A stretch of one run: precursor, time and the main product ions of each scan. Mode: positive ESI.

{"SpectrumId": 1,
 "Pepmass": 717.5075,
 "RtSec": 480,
 "data": [[99.0786, 265], [115.0744, 282], [117.0902, 692], [157.1035, 239], [157.1195, 202], [175.1327, 466], [186.1237, 951], [215.1447, 999], [233.1749, 453], [244.1657, 806], [273.1862, 740], [302.2060, 459], [302.7087, 178], [331.2240, 276], [389.2532, 448], [445.2744, 179], [447.2963, 548], [448.2948, 171], [505.3353, 456], [563.3765, 443], [621.4193, 378], [679.4594, 368]]}

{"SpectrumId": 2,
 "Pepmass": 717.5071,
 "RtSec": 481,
 "data": [[81.0302, 318], [99.0790, 301], [115.0745, 252], [117.0905, 690], [157.1027, 370], [157.1200, 247], [175.1319, 459], [186.1240, 999], [215.1453, 850], [233.1752, 311], [244.1665, 786], [273.1872, 468], [302.2094, 406], [331.2248, 234], [389.2527, 465], [445.2768, 197], [447.2926, 491], [503.3171, 204], [505.3338, 485], [563.3777, 440], [621.4173, 453], [679.4567, 305]]}

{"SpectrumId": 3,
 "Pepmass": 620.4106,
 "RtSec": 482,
 "data": [[89.0587, 34], [133.0858, 38], [177.1128, 18], [245.9374, 30], [247.9304, 16], [269.9368, 16], [287.9472, 17], [289.9431, 18], [331.9513, 21], [393.9683, 34], [413.9767, 20], [455.9890, 20], [475.9931, 29], [477.9901, 30], [540.0056, 62], [558.0172, 28], [587.4106, 16], [609.4209, 36], [609.9227, 22], [617.9340, 75], [618.4321, 62], [620.4105, 999]]}

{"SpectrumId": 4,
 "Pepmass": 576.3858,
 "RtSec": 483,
 "data": [[85.1001, 8], [89.0590, 48], [124.0806, 8], [133.0853, 53], [155.0993, 17], [166.0916, 15], [177.1122, 52], [188.1045, 9], [199.1255, 14], [210.1166, 13], [221.1377, 15], [232.1283, 9], [243.1503, 11], [254.1432, 9], [439.2529, 16], [439.7534, 7], [565.3922, 37], [565.8960, 27], [566.3980, 12], [573.9060, 44], [574.4080, 40], [576.3848, 999]]}

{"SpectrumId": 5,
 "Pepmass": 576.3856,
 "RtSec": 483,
 "data": [[89.0589, 42], [102.0673, 7], [117.0889, 7], [133.0851, 35], [144.0772, 8], [177.1120, 24], [188.1008, 9], [210.1171, 7], [221.1387, 8], [232.1312, 13], [254.1444, 9], [265.1654, 7], [341.3440, 7], [439.2543, 6], [439.7561, 8], [565.3950, 28], [565.8929, 17], [566.4003, 6], [569.3094, 8], [573.9063, 38], [574.4091, 39], [576.3846, 999]]}

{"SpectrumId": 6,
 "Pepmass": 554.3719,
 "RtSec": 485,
 "data": [[85.1011, 11], [89.0584, 26], [117.0895, 9], [133.0849, 43], [166.0902, 10], [177.1114, 23], [188.1038, 9], [210.1187, 14], [221.1384, 10], [232.1278, 14], [254.1411, 12], [276.1540, 12], [395.2294, 9], [417.2398, 22], [417.7402, 14], [525.2849, 8], [543.3777, 18], [543.8801, 24], [544.3865, 9], [551.8955, 27], [552.3937, 22], [554.3718, 999]]}

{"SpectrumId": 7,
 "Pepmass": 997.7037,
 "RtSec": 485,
 "data": [[89.0588, 6], [993.7506, 27], [994.7573, 12], [997.7014, 999]]}

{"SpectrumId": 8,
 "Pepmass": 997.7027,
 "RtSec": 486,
 "data": [[89.0587, 5], [993.7477, 25], [994.7507, 12], [995.6810, 6], [997.7021, 999]]}

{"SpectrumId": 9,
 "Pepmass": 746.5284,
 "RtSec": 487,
 "data": [[99.0794, 279], [101.0957, 247], [117.0909, 685], [157.1033, 360], [157.1208, 306], [175.1330, 630], [186.1237, 999], [215.1452, 789], [233.1735, 388], [244.1667, 807], [273.1880, 752], [302.2083, 664], [331.2137, 337], [389.2505, 579], [447.2926, 707], [505.3348, 748], [563.3765, 481], [621.4161, 522], [679.4571, 523], [680.4658, 249], [689.5187, 319], [737.5048, 348]]}

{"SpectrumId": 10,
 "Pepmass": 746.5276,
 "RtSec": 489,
 "data": [[81.0308, 270], [99.0790, 340], [115.0747, 263], [117.0901, 765], [157.1204, 265], [175.1328, 578], [186.1237, 999], [215.1452, 981], [233.1751, 290], [244.1667, 973], [273.1860, 616], [302.2093, 480], [331.2160, 240], [389.2520, 686], [447.2946, 695], [505.3351, 664], [563.3759, 555], [621.4152, 467], [679.4643, 396], [689.5192, 635], [690.5217, 287], [737.5061, 356]]}

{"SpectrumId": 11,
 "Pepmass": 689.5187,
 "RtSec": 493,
 "data": [[687.5020, 9], [689.5179, 999]]}

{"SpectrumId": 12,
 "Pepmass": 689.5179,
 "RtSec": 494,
 "data": [[689.5181, 999]]}

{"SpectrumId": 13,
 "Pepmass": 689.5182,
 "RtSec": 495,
 "data": [[686.5635, 5], [689.5184, 999]]}

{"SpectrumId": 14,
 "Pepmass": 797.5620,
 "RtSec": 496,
 "data": [[99.0790, 633], [101.0955, 615], [115.0761, 607], [117.0901, 999], [157.1212, 840], [175.1322, 942], [186.1253, 795], [215.1447, 924], [233.1748, 926], [244.1667, 658], [266.1793, 620], [273.1888, 945], [302.2068, 710], [389.2544, 763], [447.2917, 852], [491.3149, 644], [505.3341, 823], [607.4023, 772], [665.4384, 717], [737.5000, 615], [794.0281, 710], [795.5461, 701]]}

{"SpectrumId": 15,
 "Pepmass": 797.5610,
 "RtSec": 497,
 "data": [[99.0798, 397], [115.0752, 481], [117.0904, 999], [157.1230, 404], [175.1327, 823], [186.1243, 462], [215.1444, 833], [233.1759, 356], [237.1570, 376], [244.1666, 595], [273.1859, 698], [302.2059, 396], [389.2551, 555], [433.2767, 427], [447.2946, 608], [491.3233, 435], [505.3323, 522], [621.4193, 381], [665.4442, 369], [793.5324, 440], [794.0302, 415], [794.5329, 429]]}

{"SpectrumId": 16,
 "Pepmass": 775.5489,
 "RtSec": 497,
 "data": [[99.0791, 333], [101.0970, 281], [117.0901, 998], [157.1234, 417], [175.1306, 679], [186.1259, 786], [215.1452, 822], [233.1725, 370], [244.1662, 999], [273.1873, 714], [302.2095, 474], [302.7103, 345], [331.2175, 311], [360.2469, 250], [389.2501, 612], [447.2949, 779], [505.3344, 765], [506.3481, 249], [563.3768, 882], [621.4196, 675], [679.4623, 813], [737.5017, 738]]}

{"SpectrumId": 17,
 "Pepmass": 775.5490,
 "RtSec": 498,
 "data": [[99.0798, 313], [101.0958, 438], [115.0741, 301], [117.0905, 856], [157.1034, 328], [175.1324, 599], [186.1227, 944], [215.1445, 984], [233.1747, 352], [244.1653, 954], [273.1867, 999], [302.2054, 798], [302.7095, 277], [331.2225, 469], [389.2525, 608], [447.2929, 820], [505.3359, 725], [561.3660, 295], [563.3764, 634], [621.4173, 622], [679.4612, 555], [737.5023, 532]]}

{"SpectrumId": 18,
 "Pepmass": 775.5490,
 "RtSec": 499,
 "data": [[99.0792, 455], [101.0964, 269], [115.0741, 372], [117.0902, 824], [157.1047, 305], [175.1321, 548], [186.1238, 999], [215.1455, 921], [233.1753, 436], [244.1659, 900], [273.1874, 923], [302.2059, 619], [331.2266, 319], [389.2513, 619], [447.2957, 884], [448.2931, 286], [505.3349, 684], [563.3772, 814], [621.4172, 685], [622.4239, 289], [679.4621, 625], [737.5033, 503]]}

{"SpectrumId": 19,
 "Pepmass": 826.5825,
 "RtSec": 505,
 "data": [[101.0948, 722], [115.0759, 577], [117.0893, 999], [157.1217, 748], [175.1330, 920], [186.1249, 860], [215.1453, 603], [244.1643, 802], [266.1799, 655], [273.1860, 755], [302.2094, 801], [447.2953, 636], [505.3317, 912], [549.3626, 589], [563.3780, 791], [621.4163, 760], [665.4412, 686], [679.4590, 632], [723.4829, 576], [781.5302, 662], [822.5476, 681], [823.0553, 781]]}

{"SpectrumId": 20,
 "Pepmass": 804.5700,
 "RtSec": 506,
 "data": [[99.0794, 340], [101.0936, 271], [115.0744, 328], [117.0900, 999], [175.1335, 517], [186.1223, 614], [215.1460, 754], [233.1741, 411], [244.1667, 931], [273.1869, 646], [302.2070, 751], [313.1987, 227], [331.2151, 275], [389.2527, 542], [447.2965, 601], [505.3350, 711], [563.3753, 607], [621.4142, 526], [679.4612, 597], [737.5049, 559], [795.5496, 347], [801.5505, 237]]}

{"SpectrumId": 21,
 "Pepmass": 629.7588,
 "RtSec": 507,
 "data": [[81.0296, 40], [108.0862, 76], [115.0748, 50], [117.0900, 108], [133.0844, 42], [137.1081, 124], [166.1247, 45], [175.1340, 55], [215.1482, 58], [224.1737, 40], [233.1780, 52], [291.2182, 47], [377.2172, 38], [389.2505, 49], [435.2508, 40], [493.2955, 40], [505.3280, 53], [621.4189, 48], [622.4259, 35], [626.9276, 51], [627.4718, 58], [629.7535, 999]]}

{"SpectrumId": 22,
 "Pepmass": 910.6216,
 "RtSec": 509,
 "data": [[101.0949, 18], [115.0768, 13], [117.0889, 23], [157.1242, 12], [175.1310, 30], [204.1531, 17], [233.1738, 18], [234.1748, 11], [255.1909, 10], [273.1852, 12], [291.2106, 13], [302.7069, 10], [505.3333, 12], [563.3792, 13], [637.4120, 17], [665.4479, 11], [906.6555, 14], [907.5991, 16], [907.6701, 59], [908.1434, 64], [908.6596, 81], [910.6212, 999]]}

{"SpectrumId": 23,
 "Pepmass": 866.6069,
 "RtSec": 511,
 "data": [[87.0442, 280], [99.0784, 348], [101.0969, 155], [108.0846, 411], [115.0760, 277], [117.0903, 854], [157.1235, 179], [161.1153, 163], [175.1309, 599], [195.1479, 175], [204.1568, 245], [219.1595, 202], [220.1676, 160], [226.1679, 239], [233.1733, 764], [255.1860, 157], [262.1933, 348], [291.2163, 406], [505.3355, 233], [863.6483, 570], [864.1218, 315], [864.6154, 999]]}

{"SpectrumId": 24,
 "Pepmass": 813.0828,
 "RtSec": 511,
 "data": [[87.0426, 268], [115.0739, 327], [117.0903, 225], [157.1233, 175], [175.1341, 380], [233.1740, 320], [244.1671, 198], [273.1855, 217], [291.2187, 213], [389.2504, 327], [447.2951, 276], [505.3362, 310], [561.3578, 153], [563.3746, 557], [621.4197, 395], [679.4581, 461], [735.4875, 169], [737.5031, 286], [738.5001, 158], [795.5433, 226], [809.5638, 213], [813.0845, 999]]}

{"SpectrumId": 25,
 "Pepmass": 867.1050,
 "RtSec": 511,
 "data": [[99.0799, 29], [101.0954, 39], [108.0849, 20], [115.0743, 20], [117.0896, 100], [159.1375, 15], [175.1322, 103], [204.1517, 32], [219.1591, 16], [224.1669, 15], [233.1747, 69], [248.1803, 20], [291.2149, 32], [564.3834, 16], [621.4196, 22], [863.5536, 18], [863.6478, 37], [864.1160, 51], [864.6207, 63], [865.1227, 25], [865.5882, 128], [867.0956, 999]]}

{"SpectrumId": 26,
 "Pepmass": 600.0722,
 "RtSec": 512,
 "data": [[81.0280, 31], [87.0425, 38], [99.0796, 69], [108.0837, 85], [115.0739, 39], [117.0903, 151], [137.1058, 59], [157.1194, 35], [166.1272, 48], [175.1326, 85], [177.1201, 39], [185.1197, 29], [186.1239, 45], [215.1496, 52], [233.1785, 38], [244.1614, 31], [273.1871, 34], [317.1676, 28], [389.2513, 31], [447.2941, 48], [505.3308, 41], [600.0670, 999]]}

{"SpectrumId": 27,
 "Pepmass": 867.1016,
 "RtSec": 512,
 "data": [[87.0430, 25], [99.0812, 17], [101.0952, 41], [108.0860, 16], [115.0742, 25], [117.0899, 54], [137.1072, 16], [157.1230, 19], [159.1357, 17], [175.1330, 80], [204.1538, 30], [219.1576, 13], [233.1746, 58], [262.1969, 39], [291.2151, 39], [455.3215, 13], [863.6375, 43], [864.1191, 55], [864.6198, 64], [865.1221, 35], [865.5889, 130], [867.0961, 999]]}

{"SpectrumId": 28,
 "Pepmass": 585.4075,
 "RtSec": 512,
 "data": [[81.0288, 285], [108.0856, 999], [115.0750, 424], [117.0890, 742], [137.1082, 919], [157.1231, 311], [166.1284, 421], [175.1320, 603], [186.1241, 904], [195.8055, 740], [214.1347, 239], [215.1468, 365], [224.1702, 231], [233.1780, 514], [273.1886, 447], [302.2104, 223], [389.2581, 311], [447.2886, 293], [503.3250, 213], [505.3308, 313], [563.3741, 221], [583.8857, 221]]}

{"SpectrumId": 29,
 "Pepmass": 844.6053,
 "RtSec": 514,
 "data": [[87.0448, 252], [99.0799, 534], [101.0950, 192], [108.0852, 370], [115.0746, 710], [117.0903, 876], [137.1076, 344], [157.1206, 300], [159.1401, 177], [166.1265, 180], [175.1324, 526], [204.1535, 448], [226.1719, 247], [233.1735, 999], [255.1898, 288], [262.1976, 339], [291.2183, 472], [291.7185, 162], [349.2619, 201], [447.2959, 179], [842.0973, 160], [842.6035, 306]]}

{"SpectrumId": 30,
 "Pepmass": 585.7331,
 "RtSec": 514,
 "data": [[81.0296, 59], [87.0425, 50], [99.0785, 65], [101.0957, 36], [108.0845, 141], [115.0750, 53], [117.0901, 120], [137.1059, 131], [157.1245, 40], [161.1189, 35], [166.1253, 68], [175.1352, 63], [186.1244, 49], [204.1533, 48], [233.1720, 64], [243.1592, 33], [331.2175, 48], [389.2536, 36], [419.2597, 36], [447.2977, 64], [563.3758, 62], [585.7264, 999]]}

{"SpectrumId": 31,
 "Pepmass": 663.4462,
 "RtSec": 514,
 "data": [[99.0827, 29], [101.0943, 34], [108.0846, 67], [115.0712, 50], [117.0890, 66], [133.0849, 37], [157.1244, 34], [166.1279, 50], [173.1165, 32], [175.1337, 86], [186.1263, 52], [215.1525, 50], [233.1797, 47], [447.2946, 48], [505.3364, 31], [621.4607, 30], [623.3909, 41], [651.4294, 33], [660.4726, 84], [661.4576, 69], [661.5010, 41], [663.4423, 999]]}

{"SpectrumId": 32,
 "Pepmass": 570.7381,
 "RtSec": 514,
 "data": [[81.0302, 192], [87.0413, 272], [99.0792, 418], [101.0786, 442], [103.0714, 201], [108.0854, 999], [117.0899, 974], [118.0957, 171], [137.1079, 549], [166.1262, 355], [175.1319, 606], [186.1258, 313], [195.8037, 338], [215.1498, 336], [224.1708, 205], [233.1752, 275], [237.1565, 177], [253.1899, 167], [317.1735, 441], [389.2495, 216], [447.2912, 175], [505.3448, 262]]}

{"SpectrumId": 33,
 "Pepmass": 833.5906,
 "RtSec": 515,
 "data": [[99.0802, 442], [117.0899, 805], [157.1208, 484], [175.1316, 852], [186.1232, 756], [215.1436, 524], [233.1737, 518], [244.1649, 999], [273.1906, 811], [302.2057, 515], [302.7101, 376], [331.2277, 411], [360.2465, 369], [389.2522, 588], [447.2943, 609], [505.3378, 589], [563.3740, 605], [621.4175, 497], [679.4570, 644], [737.5013, 424], [795.5498, 418], [830.0570, 296]]}

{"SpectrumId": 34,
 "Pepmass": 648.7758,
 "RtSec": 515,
 "data": [[81.0301, 300], [87.0426, 489], [99.0792, 423], [108.0855, 757], [117.0913, 999], [133.0869, 206], [137.1035, 327], [159.1200, 189], [166.1286, 580], [175.1337, 770], [186.1246, 200], [195.1540, 172], [204.1559, 219], [215.1490, 215], [233.1733, 585], [235.1605, 170], [291.2247, 293], [389.2507, 219], [391.2339, 185], [447.2914, 174], [645.4366, 174], [645.4822, 253]]}

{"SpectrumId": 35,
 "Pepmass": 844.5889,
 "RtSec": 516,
 "data": [[99.0798, 40], [101.0950, 42], [108.0861, 28], [115.0744, 48], [117.0905, 101], [137.1061, 34], [157.1216, 44], [159.1378, 23], [166.1281, 26], [175.1327, 132], [204.1546, 40], [233.1751, 140], [255.1879, 35], [262.1974, 47], [273.1880, 18], [284.2108, 21], [291.2169, 42], [349.2601, 22], [505.3339, 19], [842.1014, 58], [842.6046, 68], [844.5817, 999]]}

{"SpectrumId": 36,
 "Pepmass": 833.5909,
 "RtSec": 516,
 "data": [[87.0432, 320], [99.0784, 524], [101.0949, 458], [117.0903, 765], [175.1338, 523], [186.1241, 778], [206.1388, 315], [215.1448, 745], [233.1751, 514], [244.1656, 999], [273.1875, 994], [302.2038, 659], [331.2287, 470], [389.2564, 658], [447.2943, 777], [505.3375, 681], [563.3770, 888], [621.4235, 598], [679.4595, 561], [680.4608, 373], [737.5045, 738], [795.5470, 357]]}

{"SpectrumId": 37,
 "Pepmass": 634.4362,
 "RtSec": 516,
 "data": [[81.0312, 40], [87.0421, 33], [99.0805, 33], [101.0747, 47], [108.0842, 114], [115.0721, 86], [117.0900, 118], [175.1329, 89], [177.1166, 36], [186.1282, 29], [195.1481, 51], [215.1468, 63], [233.1715, 33], [273.1843, 33], [291.2153, 28], [313.1989, 30], [389.2488, 42], [429.2740, 27], [563.3691, 31], [631.4394, 44], [631.9144, 33], [634.4270, 999]]}

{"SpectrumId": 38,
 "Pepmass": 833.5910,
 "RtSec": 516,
 "data": [[99.0798, 408], [101.0954, 341], [115.0741, 243], [117.0904, 783], [157.1208, 347], [175.1335, 538], [186.1242, 678], [215.1448, 927], [233.1736, 386], [244.1657, 834], [273.1865, 999], [302.2082, 735], [331.2300, 472], [360.2504, 223], [389.2540, 477], [447.2948, 514], [505.3364, 559], [563.3764, 559], [621.4190, 407], [679.4594, 466], [737.4995, 416], [795.5420, 363]]}

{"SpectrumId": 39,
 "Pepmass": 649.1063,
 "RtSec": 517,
 "data": [[87.0430, 63], [99.0792, 54], [108.0846, 74], [115.0737, 39], [117.0901, 172], [133.0877, 25], [137.1057, 50], [157.1214, 28], [175.1345, 76], [186.1272, 52], [291.2185, 40], [377.2186, 25], [389.2476, 28], [391.2451, 26], [447.2938, 41], [493.2965, 30], [563.3792, 27], [621.4136, 41], [646.4565, 32], [646.4954, 27], [647.4611, 62], [649.1016, 999]]}

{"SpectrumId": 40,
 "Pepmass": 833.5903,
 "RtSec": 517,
 "data": [[99.0797, 424], [101.0950, 381], [115.0744, 302], [117.0905, 825], [157.1214, 446], [175.1329, 596], [186.1246, 985], [215.1446, 999], [233.1757, 454], [244.1664, 879], [273.1877, 988], [302.2079, 701], [331.2247, 497], [360.2492, 307], [389.2549, 417], [447.2944, 549], [505.3378, 519], [563.3770, 603], [621.4205, 547], [679.4602, 466], [737.4981, 493], [795.5445, 342]]}

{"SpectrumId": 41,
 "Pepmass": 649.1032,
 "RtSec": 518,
 "data": [[81.0295, 38], [87.0417, 36], [99.0796, 48], [108.0848, 78], [115.0748, 39], [117.0899, 77], [137.1075, 61], [157.0988, 32], [157.1207, 39], [166.1268, 56], [175.1316, 78], [186.1229, 56], [215.1451, 42], [233.1732, 57], [244.1624, 41], [273.1859, 36], [331.2238, 35], [449.2712, 31], [563.3781, 35], [647.1216, 37], [647.4489, 131], [649.1019, 999]]}

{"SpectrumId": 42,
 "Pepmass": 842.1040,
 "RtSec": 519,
 "data": [[87.0435, 149], [99.0791, 252], [101.0942, 200], [117.0889, 438], [137.1056, 174], [175.1329, 524], [233.1748, 319], [273.1887, 203], [291.2157, 230], [331.2244, 149], [447.2985, 197], [505.3362, 189], [561.3633, 136], [563.3781, 235], [621.4196, 289], [679.4640, 274], [680.4686, 137], [737.5043, 215], [738.5045, 154], [795.5387, 306], [838.0836, 160], [842.1045, 999]]}

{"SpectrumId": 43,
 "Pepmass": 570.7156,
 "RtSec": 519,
 "data": [[79.0648, 20], [81.0307, 34], [101.0945, 19], [108.0866, 68], [115.0745, 46], [117.0896, 66], [137.1104, 31], [157.1017, 21], [166.1266, 48], [175.1319, 41], [186.1262, 45], [195.1495, 27], [195.8009, 50], [215.1498, 37], [233.1742, 39], [389.2534, 19], [447.2886, 32], [505.3340, 27], [563.3788, 23], [566.9187, 20], [568.3831, 30], [570.7159, 999]]}

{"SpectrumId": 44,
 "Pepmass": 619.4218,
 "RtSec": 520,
 "data": [[108.0850, 195], [117.0902, 147], [137.1050, 107], [166.1278, 92], [175.1347, 137], [233.1752, 78], [245.9375, 118], [269.9372, 72], [287.9449, 104], [289.9433, 133], [329.9594, 75], [331.9536, 131], [351.9583, 79], [393.9699, 113], [413.9756, 110], [415.9754, 72], [455.9844, 134], [475.9947, 126], [477.9855, 206], [540.0046, 499], [558.0175, 178], [619.4147, 999]]}

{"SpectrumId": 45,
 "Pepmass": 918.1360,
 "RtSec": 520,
 "data": [[99.0782, 18], [108.0859, 18], [115.0747, 25], [117.0891, 32], [159.1374, 11], [175.1322, 31], [204.1555, 10], [233.1750, 29], [282.2181, 10], [291.2112, 14], [447.2899, 12], [563.3814, 16], [844.5815, 39], [845.0878, 18], [845.5771, 19], [913.6608, 12], [915.1460, 49], [915.6469, 40], [916.1537, 36], [916.5240, 12], [916.6178, 100], [918.1310, 999]]}

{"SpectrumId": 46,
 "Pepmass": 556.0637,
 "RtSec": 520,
 "data": [[81.0295, 206], [87.0427, 425], [99.0799, 531], [108.0848, 701], [115.0748, 253], [117.0906, 999], [137.1062, 789], [157.1199, 357], [166.1297, 537], [175.1309, 400], [186.1242, 313], [195.1503, 400], [195.8038, 163], [196.1419, 188], [215.1490, 670], [233.1756, 454], [387.2312, 163], [389.2479, 204], [390.2516, 165], [445.2816, 172], [447.2906, 353], [505.3354, 353]]}

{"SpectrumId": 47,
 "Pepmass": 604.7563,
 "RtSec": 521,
 "data": [[81.0318, 247], [87.0421, 299], [99.0799, 411], [101.0755, 194], [108.0855, 988], [115.0741, 627], [117.0909, 999], [130.0978, 204], [137.1062, 698], [157.1033, 202], [157.1206, 217], [166.1281, 200], [175.1346, 387], [186.1257, 200], [215.1502, 530], [233.1729, 441], [234.8342, 239], [235.1626, 241], [273.1931, 331], [447.2960, 250], [505.3350, 403], [563.3688, 299]]}

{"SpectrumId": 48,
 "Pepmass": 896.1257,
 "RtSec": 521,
 "data": [[87.0436, 18], [99.0798, 37], [101.0948, 23], [108.0843, 25], [115.0737, 33], [117.0905, 75], [157.1208, 31], [159.1393, 21], [166.1289, 19], [175.1326, 57], [190.1340, 25], [219.1633, 20], [233.1752, 75], [248.1796, 16], [262.1965, 29], [291.2187, 55], [737.4991, 18], [893.1301, 47], [893.6390, 61], [894.1398, 43], [894.6088, 125], [896.1162, 999]]}

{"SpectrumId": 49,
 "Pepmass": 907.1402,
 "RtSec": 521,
 "data": [[99.0792, 376], [101.0956, 506], [115.0747, 782], [117.0907, 999], [175.1327, 643], [186.1216, 391], [215.1443, 664], [233.1750, 363], [244.1642, 707], [273.1892, 491], [302.2073, 371], [389.2585, 502], [419.2644, 361], [447.3008, 465], [535.3424, 465], [563.3777, 487], [621.4198, 562], [737.5051, 465], [767.5191, 457], [883.5977, 346], [903.1060, 623], [903.6068, 626]]}

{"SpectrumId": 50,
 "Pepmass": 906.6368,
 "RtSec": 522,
 "data": [[87.0425, 446], [115.0748, 838], [117.0900, 999], [157.1209, 523], [175.1320, 716], [186.1241, 634], [233.1759, 503], [244.1676, 781], [273.1865, 967], [291.2161, 507], [302.2039, 471], [331.2273, 530], [389.2499, 655], [477.2999, 523], [563.3735, 648], [665.4486, 437], [709.4711, 582], [737.5123, 464], [883.5965, 619], [902.6023, 759], [903.1115, 960], [903.6094, 845]]}

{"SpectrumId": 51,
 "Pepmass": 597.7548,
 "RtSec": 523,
 "data": [[81.0310, 229], [99.0782, 238], [101.0973, 249], [108.0850, 604], [115.0726, 285], [117.0893, 999], [118.0921, 219], [137.1088, 474], [166.1302, 249], [175.1320, 719], [179.1194, 179], [186.1217, 229], [228.8172, 244], [233.1741, 574], [244.1661, 181], [273.1880, 287], [295.1979, 317], [331.2077, 187], [389.2543, 325], [407.3655, 287], [447.2895, 317], [503.3101, 179]]}

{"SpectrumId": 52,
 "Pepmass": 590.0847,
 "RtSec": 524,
 "data": [[81.0295, 331], [99.0792, 362], [108.0845, 564], [115.0756, 352], [117.0903, 999], [130.0997, 189], [137.1059, 437], [166.1241, 240], [175.1326, 564], [186.1230, 328], [195.8031, 203], [206.1384, 191], [208.1378, 187], [215.1543, 303], [244.1654, 232], [291.2167, 193], [302.2067, 195], [389.2538, 313], [391.2728, 187], [447.2831, 284], [503.3233, 205], [505.3345, 352]]}

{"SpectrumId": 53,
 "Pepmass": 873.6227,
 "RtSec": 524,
 "data": [[87.0412, 262], [99.0803, 578], [101.0950, 509], [108.0850, 636], [115.0743, 527], [117.0904, 981], [157.1206, 369], [159.1332, 205], [166.1282, 321], [175.1311, 999], [204.1521, 283], [233.1740, 773], [255.1903, 240], [262.1963, 435], [291.2176, 578], [313.2330, 283], [349.2576, 291], [367.2693, 214], [425.3102, 258], [869.5713, 269], [871.1188, 349], [871.6163, 513]]}

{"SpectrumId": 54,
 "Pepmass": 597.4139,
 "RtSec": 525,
 "data": [[87.0416, 282], [99.0791, 279], [101.0981, 264], [108.0858, 594], [115.0747, 579], [117.0906, 999], [175.1311, 651], [176.1364, 254], [186.1236, 432], [228.8198, 282], [233.1759, 309], [243.1561, 501], [273.1848, 362], [302.2033, 379], [331.2217, 258], [389.2520, 379], [447.2920, 405], [489.3183, 291], [491.3161, 323], [505.3427, 309], [563.3754, 334], [595.0573, 416]]}

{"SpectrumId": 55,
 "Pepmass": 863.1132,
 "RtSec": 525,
 "data": [[99.0811, 380], [101.0949, 433], [115.0759, 491], [117.0892, 746], [175.1349, 635], [186.1254, 650], [215.1449, 493], [244.1657, 772], [273.1875, 999], [291.2146, 319], [302.2083, 809], [331.2249, 417], [360.2483, 313], [447.2950, 559], [448.2981, 316], [505.3343, 708], [563.3829, 681], [621.4172, 704], [679.4635, 766], [737.5015, 556], [795.5462, 560], [853.5780, 432]]}

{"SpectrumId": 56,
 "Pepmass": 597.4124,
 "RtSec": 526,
 "data": [[81.0303, 393], [87.0423, 336], [99.0804, 736], [108.0845, 614], [115.0714, 553], [117.0903, 999], [137.1055, 488], [157.1216, 474], [175.1326, 820], [186.1220, 543], [215.1442, 502], [223.8111, 308], [233.1743, 732], [243.1589, 324], [247.8323, 472], [266.1810, 373], [267.1787, 344], [273.1848, 395], [281.8505, 338], [313.2010, 294], [409.2693, 322], [447.2906, 630]]}

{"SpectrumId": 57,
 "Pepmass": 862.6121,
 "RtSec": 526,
 "data": [[99.0800, 598], [101.0953, 478], [117.0898, 814], [175.1322, 510], [186.1230, 553], [215.1454, 639], [233.1748, 436], [235.1582, 320], [244.1661, 893], [273.1870, 999], [302.2074, 653], [331.2260, 564], [389.2518, 525], [447.2941, 889], [505.3361, 603], [563.3753, 659], [621.4159, 696], [679.4571, 766], [735.4835, 326], [737.5047, 520], [795.5462, 495], [853.5768, 431]]}

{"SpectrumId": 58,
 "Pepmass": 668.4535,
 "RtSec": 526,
 "data": [[81.0311, 31], [99.0788, 70], [101.0963, 36], [108.0863, 93], [115.0748, 39], [117.0903, 121], [137.1048, 79], [157.1215, 47], [166.1278, 44], [175.1322, 78], [215.1465, 51], [233.1750, 55], [244.1680, 38], [291.2173, 28], [331.2299, 34], [463.2913, 27], [563.3782, 28], [621.4205, 31], [665.4454, 37], [666.4611, 38], [666.7897, 47], [668.4476, 999]]}

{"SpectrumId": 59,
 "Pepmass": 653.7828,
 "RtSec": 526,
 "data": [[99.0787, 389], [101.0975, 335], [108.0861, 556], [115.0768, 396], [117.0901, 999], [133.0846, 226], [137.1075, 342], [157.1217, 462], [166.1275, 233], [175.1345, 526], [186.1238, 403], [195.1491, 236], [195.8063, 288], [206.1415, 304], [233.1756, 777], [273.1906, 356], [391.2273, 240], [411.3633, 262], [447.3015, 367], [507.3116, 285], [621.4187, 292], [651.4360, 217]]}

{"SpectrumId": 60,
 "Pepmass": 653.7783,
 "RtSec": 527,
 "data": [[81.0304, 50], [87.0431, 57], [99.0793, 67], [101.0945, 43], [108.0853, 62], [115.0744, 67], [117.0893, 174], [137.1060, 106], [157.1212, 66], [166.1257, 50], [175.1332, 147], [186.1243, 60], [191.1290, 32], [195.1469, 80], [215.1494, 60], [233.1766, 94], [244.1652, 35], [447.2955, 31], [505.3336, 37], [651.4454, 46], [651.7786, 41], [653.7732, 999]]}
